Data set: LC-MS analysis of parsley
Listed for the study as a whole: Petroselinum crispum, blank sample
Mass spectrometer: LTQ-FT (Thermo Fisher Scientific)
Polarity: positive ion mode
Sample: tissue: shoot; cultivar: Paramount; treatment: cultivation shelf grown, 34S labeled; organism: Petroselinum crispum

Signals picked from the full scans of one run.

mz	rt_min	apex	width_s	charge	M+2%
368.5965	56.02	4.3e4	7	-	-
615.1260	56.05	6.9e4	11	2	-
617.1525	56.08	4.8e4	13	-	-
894.1951	56.08	4.8e4	11	2	-
829.2197	56.08	3.7e4	15	-	-
789.8647	56.11	1.0e5	20	-	-
649.2136	56.11	9.6e4	15	1	-
614.3535	56.14	1.3e5	7	-	-
377.0865	56.14	9.7e4	9	-	-
1405.3695	56.14	7.0e4	13	1	-
586.1043	56.14	6.9e4	12	-	-
610.5675	56.14	6.7e4	46	-	-
1241.3202	56.14	6.6e4	15	1	-
147.0434	56.14	5.3e4	20	-	-
395.0828	56.14	5.2e4	9	-	-
680.3023	56.17	1.1e5	13	-	-
581.1268	56.17	9.2e4	22	-	-
397.1009	56.17	9.0e4	37	-	-
1105.7733	56.17	7.7e4	15	-	-
1348.9162	56.17	7.2e4	17	-	-
460.7548	56.17	6.1e4	24	-	-
611.6051	56.17	4.2e4	48	-	-
561.1962	56.20	1.3e5	46	-	-
613.6917	56.20	7.9e4	46	-	-
845.0771	56.20	7.5e4	42	-	-
437.1273	56.20	6.8e4	15	-	-
460.7610	56.20	6.5e4	13	-	-
518.0905	56.20	6.3e4	44	-	-
751.7720	56.20	5.9e4	48	-	-
750.9873	56.20	4.5e4	50	-	-
957.1255	56.20	4.4e4	46	-	-
745.5409	56.20	3.6e4	35	-	-
502.6291	56.24	1.3e5	10	-	-
1122.3595	56.24	1.1e5	46	-	-
747.0890	56.24	1.1e5	46	-	-
748.6434	56.24	1.1e5	46	-	-
789.8355	56.24	1.1e5	15	-	-
1117.1716	56.24	7.9e4	35	-	-
394.9265	56.24	7.7e4	19	-	-
614.3184	56.24	7.7e4	10	-	-
